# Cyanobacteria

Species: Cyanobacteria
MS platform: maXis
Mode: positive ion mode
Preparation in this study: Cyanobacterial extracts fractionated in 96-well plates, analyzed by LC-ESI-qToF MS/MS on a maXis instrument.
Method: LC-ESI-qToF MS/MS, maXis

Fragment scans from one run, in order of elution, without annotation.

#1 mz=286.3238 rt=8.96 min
strong (>30%): 284.2923
medium (5-30%): 94.8663 122.0606 127.1493 130.1579 142.1691 177.0538 207.0079 215.1750 215.2071 220.9375 239.1480 256.7294 258.9085 261.7853 268.2283 268.2946 270.8713 284.2505

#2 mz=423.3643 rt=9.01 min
strong (>30%): 202.0668 288.9229 302.8556 331.2075 357.1396 373.3130
medium (5-30%): 98.9026 291.7089 308.8692 312.2075 329.6629 341.1972 381.0344 382.8583 405.8423 421.2817

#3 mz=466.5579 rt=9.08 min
strong (>30%): 153.1250 169.0646 200.9655 216.9208 220.0887 226.9508 237.1515 237.9796 249.8536 328.9196 351.8732 365.1465 376.6970 386.7899 403.3334 405.8270 423.2760 431.8260 461.1671 463.2805 463.3347 464.1975

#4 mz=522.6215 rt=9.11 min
strong (>30%): 226.9488 245.1483 270.3109 354.7417 360.6881 368.1410 384.1529 399.7563 463.4729 482.1468 484.2332 498.6979 519.8386 520.5887

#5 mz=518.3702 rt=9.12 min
strong (>30%): 111.1140 141.0723 200.0918 226.9530 237.1390 242.2097 270.3183 337.8352 381.2911 383.8482 405.8383 433.0050 459.2500 485.8899 503.4194 515.3494 515.5217 516.3518 516.3882 516.4595

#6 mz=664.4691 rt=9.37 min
strong (>30%): 157.0955 158.9668 226.9522 227.1292 228.9532 249.9390 280.9156 288.9161 291.1494 305.1827 311.2925 321.8776 362.9333 385.2775 388.8597 424.9081 466.7184 471.5284 494.5751 564.3026 661.4587 662.4575

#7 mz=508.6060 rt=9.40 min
strong (>30%): 135.0016 152.1029 158.9644 184.8890 226.9467 229.0470 288.9193 306.8940 307.8924 356.9129 370.8163 371.1626 402.4601 417.2401 430.9183 438.3816 441.1487 489.8037 492.4673 500.1631 506.4219 506.5567

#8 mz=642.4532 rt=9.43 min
strong (>30%): 118.0838 131.0701 144.0738 158.9660 220.9366 226.9497 227.9581 318.9183 353.2122 362.9393 369.2317 440.9568 526.8469 530.9656 583.9904 639.3952 639.5636 639.9465 640.2784 640.4521 640.8821 640.9373

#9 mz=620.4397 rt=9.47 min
strong (>30%): 137.1322 158.9665 216.9269 226.9458 234.8926 239.2310 263.1185 277.8986 282.9000 333.1888 389.8451 419.2333 424.9035 461.7918 498.8946 522.6019 551.3825 585.3844 608.8547 617.3936 618.4262 618.9392

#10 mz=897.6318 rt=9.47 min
strong (>30%): 158.9715 226.9496 268.9714 286.9037 288.9221 302.9327 326.0285 368.7988 378.9099 418.8585 449.3687 476.8319 477.1796 480.4453 494.5484 528.8709 563.7730 624.8467 735.7793 741.8100 770.8680 845.4981

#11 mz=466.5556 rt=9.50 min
strong (>30%): 464.3673
medium (5-30%): 179.0639 198.1829 214.2507 226.9613 242.2160 254.2993 268.2935 270.2444 270.3149 271.2448 310.8950 314.7277 331.1833 376.2769 383.3700 406.1686 460.1345 463.3586 464.0870 464.2971

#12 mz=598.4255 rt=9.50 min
strong (>30%): 200.9546 226.9487 230.1411 269.9552 270.2348 286.9207 288.9297 292.2268 292.8973 336.9224 380.7795 383.2843 404.8981 461.2621 464.3657 513.3904 530.8500 587.9077 588.9288 596.0489 596.4009 596.5980

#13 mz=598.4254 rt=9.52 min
strong (>30%): 133.0847 226.9578 235.1278 242.2043 270.2430 334.1887 357.1419 362.9243 405.7598 413.3467 419.3804 424.8998 464.3771 499.4241 516.9633 548.7136 554.8837 569.3484 596.3767 596.4136 596.5496 596.5983

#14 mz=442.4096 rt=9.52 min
strong (>30%): 242.2110 270.2419
medium (5-30%): 158.9603 175.9594 199.1707 205.1342 214.9184 243.2129 246.2560 260.2209 262.2203 271.2455 272.2478 298.2601 298.2830 299.2798 306.8907 317.0908 359.2396 372.1812 399.2420 424.3766

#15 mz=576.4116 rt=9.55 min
strong (>30%): 220.9316 245.0434 266.1373 270.2466 307.8225 357.1497 371.1453 416.1758 464.3686 466.3710 490.8655 533.2512 540.3281 547.0513 565.3959 573.4005 574.3861
medium (5-30%): 226.9436 238.9114 276.1437 294.9275 402.3482

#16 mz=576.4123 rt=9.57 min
strong (>30%): 65.0638 132.9837 133.0847 140.0630 144.0761 158.9682 226.9477 233.1973 353.2791 441.9089 442.8729 464.3623 465.3695 495.2042 526.8281 547.3396 550.2485 557.7892 573.4130 573.9049 574.4124 574.8967

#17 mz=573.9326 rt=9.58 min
strong (>30%): 100.0721 117.0760 214.1461 214.1927 226.9555 298.2721 301.1728 305.9156 371.1559 396.9578 406.7948 421.2695 437.8731 459.4137 464.3700 465.3786 513.4089 529.7003 540.3185 555.3153 565.3814 570.8808

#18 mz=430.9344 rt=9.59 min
strong (>30%): 226.9512
medium (5-30%): 89.0075 116.0510 136.9202 158.9635 181.0263 195.1216 199.1729 227.9535 252.8764 292.9142 298.8563 311.2946 318.8750 362.9373 364.7022 408.7431 412.2466 428.2366 428.3066 429.2255 429.2626

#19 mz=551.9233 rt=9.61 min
strong (>30%): 185.1323 200.9489 226.9492 270.8712 288.9262 320.8608 334.1993 348.1992 353.2562 362.9373 371.2410 413.8522 417.2481 417.7353 505.3289 518.0084 522.4109 527.4076 529.1959 531.3725 543.8715 549.4125

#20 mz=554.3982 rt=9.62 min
strong (>30%): 133.0850 177.1176 188.1024 226.9510 298.9118 333.1966 402.7828 424.8264 435.2955 519.9178 524.3648 535.3855 539.6714 541.4805 543.3821 543.8430 543.8854 550.8837 551.6333 551.9048 552.3862 552.6403

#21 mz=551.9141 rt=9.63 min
strong (>30%): 177.1108 214.1541 227.9520 255.1444 259.9185 280.8860 314.2517 320.1845 356.4393 358.1507 373.2496 398.9825 466.5257 469.3710 483.7931 515.2233 518.3264 518.9065 519.3236 543.3899 543.8714 549.5721

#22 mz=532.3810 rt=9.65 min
strong (>30%): 158.9695 175.0974 175.1264 177.1149 197.0306 226.9496 270.2498 270.3054 298.2688 336.7511 398.8115 404.7946 432.1789 458.3993 465.7351 521.8615 522.3662 522.5209 529.3645 529.8766 529.9111 530.3735

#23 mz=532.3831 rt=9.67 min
strong (>30%): 114.1236 123.1227 158.9618 188.1037 194.9274 214.1782 226.9516 243.9357 262.9127 298.2718 307.1734 464.3753 464.9925 465.2285 469.8022 489.8211 504.0601 521.3645 521.8676 529.3763 529.8608 530.3885

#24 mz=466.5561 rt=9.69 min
strong (>30%): 242.2128 270.2432 464.3698
medium (5-30%): 158.9566 214.1790 225.0976 226.9489 239.1451 241.9628 242.2694 243.2057 293.2074 298.2765 315.0491 317.9095 330.3439 349.2772 429.2424 431.2814 463.2958 464.2944 464.4829

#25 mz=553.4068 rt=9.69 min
strong (>30%): 185.1324 200.9547 315.8479 353.2266 358.2672 359.3603 393.2120 417.2072 441.2941 444.3173 515.1325 518.8353 540.8782 543.3784 547.6840 550.6287 550.8973 551.3525 551.4875 551.5560 551.6376 551.8879

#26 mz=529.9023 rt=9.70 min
strong (>30%): 158.9642 188.9041 214.1838 226.9496 270.2431 271.2646 304.1881 329.2417 339.1726 342.1991 362.9348 402.7871 421.2489 430.3480 464.3676 465.2411 487.4059 521.3522 526.8552 527.3699 528.3833

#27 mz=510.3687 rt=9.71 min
strong (>30%): 508.5779
medium (5-30%): 306.9026 329.2447 384.2465 499.8611 500.3619 507.8793
weak (<5%): 144.0757 188.1058 271.3395 271.9036 371.1525 373.0063 373.9293 380.2782 399.2517 410.4976 427.1539 467.3512 475.3249 503.2638 507.3170

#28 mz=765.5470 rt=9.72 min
strong (>30%): 156.9905 158.9667 201.0418 226.9497 254.1435 277.1789 288.9342 337.1046 362.9445 364.9223 402.3990 429.3364 464.3778 466.2213 490.3352 494.5629 523.5844 556.8813 566.8099 601.1990 763.5005 763.5932

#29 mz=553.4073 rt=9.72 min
strong (>30%): 251.1829 254.2799 284.8376 288.2870 336.2648 342.8577 355.1996 380.2898 420.8806 507.1954 519.8211 529.2045 532.4826 534.2473 534.5831 542.8411 550.3546 550.6183 550.8868 550.9709 551.3409 551.6169

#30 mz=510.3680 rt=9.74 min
strong (>30%): 508.5807
medium (5-30%): 166.0926 226.9505 232.1327 329.2339 441.3267 476.3205 481.8127 499.3539 500.3600 505.3524 508.3365
weak (<5%): 177.1230 180.0855 238.8962 372.1588 373.2027 384.2361 441.8717 442.8260 507.2953 507.8022

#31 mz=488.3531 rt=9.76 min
strong (>30%): 254.1474 351.1980 406.1592 452.8015 485.3514 485.7934 486.2983 486.3569
medium (5-30%): 217.0798 284.8989 326.7878 355.1295 410.4596 420.7921 425.7580 437.7152 467.2137 467.3815 469.3841 485.2825 485.4228 486.4941

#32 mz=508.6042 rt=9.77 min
strong (>30%): 141.0563 166.0848 173.9697 177.1150 200.9493 215.0645 224.0005 243.9451 256.2709 257.3041 262.9138 278.8719 284.3349 306.8994 308.8953 354.2899 356.9204 371.1623 373.2151 396.3557 442.8761 468.3571

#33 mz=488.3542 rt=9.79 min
strong (>30%): 166.0872 178.1013 179.1465 211.9415 216.9152 226.9545 311.9241 348.8720 358.2597 405.1668 416.8821 451.1511 453.2881 485.0409 485.1724 485.2988 485.3450 485.3823 485.4431 485.7994 486.3770 486.5040

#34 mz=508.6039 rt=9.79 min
strong (>30%): 113.9684 133.0617 166.0898 173.8252 187.1850 188.1036 256.2952 261.8435 271.3269 302.9737 353.2079 395.4485 430.9220 438.1479 443.3155 448.9348 468.3403 474.3329 492.5507 495.3280 499.3397 506.2960

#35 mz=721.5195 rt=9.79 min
strong (>30%): 200.9519 226.9510 227.1204 315.1551 329.2453 356.8148 401.2390 430.9220 446.8936 464.3653 502.1539 507.1471 508.5738 568.9117 582.5335 620.3992 656.9556 657.1138 685.4894 718.8193 719.3666 719.4948

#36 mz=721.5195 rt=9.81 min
strong (>30%): 226.9515 308.1715 459.1962 719.5222
medium (5-30%): 226.9855 243.9510 285.1742 299.1413 310.9198 316.8531 379.9182 448.8211 458.2756 515.8804 567.7922 588.9822 644.3929 677.4534 679.4800 710.1207 718.6784 719.3560

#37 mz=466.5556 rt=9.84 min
strong (>30%): 186.1460 214.1840 215.1747 242.2038 242.2845 243.2176 270.2425 291.1761 299.2827 300.2852 314.9319 325.1233 329.2417 362.1981 396.8537 415.1643 421.2480 464.3629 464.5407

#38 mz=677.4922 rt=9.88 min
strong (>30%): 158.9651 180.1146 199.0916 226.9533 238.9050 263.1071 358.4404 362.9134 439.1980 465.3808 466.5539 472.9257 525.3353 540.8781 542.9070 576.4020 608.8651 631.1611 642.9114 643.3829 651.8904 675.4598

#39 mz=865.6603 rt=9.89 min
strong (>30%): 116.8586 226.9508 252.8797 259.0204 268.8382 320.8539 357.9056 424.9080 430.9136 435.4944 508.4967 514.9744 563.4617 586.4687 592.8156 598.8361 606.7850 624.7933 627.0236 707.4398 728.7839 820.0776

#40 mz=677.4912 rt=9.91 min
strong (>30%): 61.9729 199.0930 200.9501 226.9515 235.2466 263.1586 301.1759 404.9065 423.1866 430.9876 442.8769 464.3553 472.8971 482.4494 484.7950 526.8502 598.9086 605.3882 657.4498 675.4495
medium (5-30%): 93.9807 250.8773

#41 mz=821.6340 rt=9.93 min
strong (>30%): 158.9630 184.8886 226.9521 242.9248 263.1198 269.9648 294.9406 311.2633 362.9254 375.2545 416.7760 532.9148 544.2194 548.8249 559.8818 573.8770 575.3127 585.8418 606.9363 670.2672 751.5232 787.5155

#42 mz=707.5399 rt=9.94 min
strong (>30%): 121.0645 125.1623 149.1937 150.9758 158.9641 220.9379 226.9595 263.1198 294.9440 297.8217 305.1360 362.9347 386.8569 393.3220 399.2176 466.2111 651.8796 671.3805 704.5372 705.4752 705.5489 705.6142

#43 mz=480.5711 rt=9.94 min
strong (>30%): 162.9401 216.0924 229.0464 254.2856 263.1230 408.4575 418.6590 439.1605 447.0727 460.2921 461.7362 477.3230 478.5301

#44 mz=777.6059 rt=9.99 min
strong (>30%): 158.9613 171.1382 200.9514 226.9484 297.1108 305.1738 351.1047 352.9042 366.1929 373.1100 374.8802 414.2808 420.7743 430.9168 472.9156 495.3135 509.5686 509.6046 701.4121 708.9368 774.4125 774.8588

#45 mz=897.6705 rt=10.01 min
strong (>30%): 147.0844 161.0307 200.9520 226.9519 242.9280 286.8400 288.9264 357.1420 362.9279 378.8987 413.2700 425.7782 426.2300 465.2068 480.5419 489.8958 490.8740 498.8929 524.5986 538.1929 848.8063 895.5892

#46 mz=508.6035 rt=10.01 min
strong (>30%): 184.8889 226.9464 228.1352 233.9972 256.3092 278.2341 306.8947 318.8896 362.1951 366.4186 383.0737 435.2330 442.1555 475.3086 503.3051 504.8237 505.3419 505.4726 505.8489 506.3569 506.4183 506.5334

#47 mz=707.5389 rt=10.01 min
strong (>30%): 184.8823 200.1010 214.1926 226.9538 227.9489 235.1257 248.9398 259.9311 319.2166 338.1035 413.2740 447.9068 463.1875 466.5469 554.8839 559.0918 570.8643 671.3763 698.5920 703.3917 705.4909 705.6129

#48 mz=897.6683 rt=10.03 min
strong (>30%): 158.9590 184.8860 226.9483 329.1656 329.2415 413.3060 430.9052 494.5662 495.3056 508.5826 509.5964 511.2744 512.2772 513.2640 603.2947 618.7246 672.0512 698.9438 727.3565 893.6465 894.6854 895.5702

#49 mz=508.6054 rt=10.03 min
strong (>30%): 226.9523 505.3357 505.8329
medium (5-30%): 136.1553 216.9270 220.9342 254.1406 270.3148 276.1532 296.3298 301.1380 306.8964 331.1724 371.1644 390.1674 404.3058 413.2681 417.5118 451.3748 474.3282 492.5282 506.3359

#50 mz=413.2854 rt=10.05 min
strong (>30%): 109.0997 110.1034 371.1625 410.4710 411.3008 411.4755
medium (5-30%): 109.0661 127.1089 137.1322 172.1658 176.1705 191.1038 223.0719 247.0500 327.9610 371.7828 373.9221 394.4004 404.2979 406.1044 410.3662 411.3619

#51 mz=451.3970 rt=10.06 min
strong (>30%): 291.7949 301.1381 328.0511 373.0530 382.7740 413.2662 419.6533 427.2368 448.3361
medium (5-30%): 381.1155 388.2517 446.1443

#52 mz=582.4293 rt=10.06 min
strong (>30%): 114.0278 199.1309 226.9519 227.9427 244.9776 308.9053 357.1605 360.3189 366.2964 375.2123 419.7307 446.9084 447.9022 467.8283 486.8479 503.3583 548.8718 549.3534 560.3672 571.5011 579.9208 580.4219

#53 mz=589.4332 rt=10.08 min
strong (>30%): 207.1427 270.2416 289.2040 368.3096 369.3059 554.3591 571.5682 587.4272 587.4379 587.5504
medium (5-30%): 133.9700 158.9642 226.9645 303.1444 324.3173 346.7901 388.8522 456.8398 497.4074 551.0376 555.8359 568.4326

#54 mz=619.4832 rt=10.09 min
strong (>30%): 146.1220 148.0295 149.1089 226.9524 259.1163 285.1003 323.7155 338.0706 340.3465 383.2456 390.2936 404.9146 405.7159 419.2094 430.9138 548.3736 548.8536 553.2914 582.4184 582.9009 583.3937 594.6413

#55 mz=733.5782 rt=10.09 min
strong (>30%): 122.9858 158.9633 184.8835 226.9547 227.9549 252.9716 298.9048 336.9154 362.9187 430.9161 442.8799 455.3113 494.2658 494.5609 497.4562 531.8596 565.2726 605.6682 691.5151 730.9681 731.5021 731.9656

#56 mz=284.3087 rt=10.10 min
strong (>30%): 50.9027 111.1203 113.1284 116.8970 145.9375 153.0068 159.1520 169.1474 190.9824 195.1797 200.9796 202.7976 227.8611 229.1214 246.7806 247.0871 250.7761 259.9464 261.8890 265.7924 267.2835 281.8964

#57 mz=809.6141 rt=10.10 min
strong (>30%): 226.9501 336.9217 405.8470
medium (5-30%): 242.9296 251.0251 269.9481 286.3036 305.1738 362.9292 387.2283 417.2467 440.1859 473.8464 641.8327 656.5919 678.6329 686.5769 724.6207 724.9207 727.2800 766.8170 805.6500

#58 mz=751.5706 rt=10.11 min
strong (>30%): 90.9781 106.9523 216.1331 227.9542 277.1688 345.2751 375.8555 380.2896 413.2649 414.2686 495.3445 510.5643 544.7944 560.5121 630.9097 647.3952 649.3510 693.3563 709.3768 709.4561 710.3773 711.3825

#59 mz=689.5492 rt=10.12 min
strong (>30%): 158.9713 180.8413 200.9458 210.0794 217.9330 226.9501 283.2377 336.8304 346.7780 352.8892 362.9216 370.0872 420.8150 435.8838 478.3750 488.8731 510.8001 524.8005 534.8267 606.4698 608.8538 687.4348

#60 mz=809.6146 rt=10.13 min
strong (>30%): 146.1201 147.0814 158.9661 226.9535 228.1402 242.9294 244.1210 377.1988 388.8605 430.9327 451.3184 471.1337 566.8846 618.9999 620.5852 634.8871 657.4122 754.5280 758.5015 767.0309 797.7538 807.5645
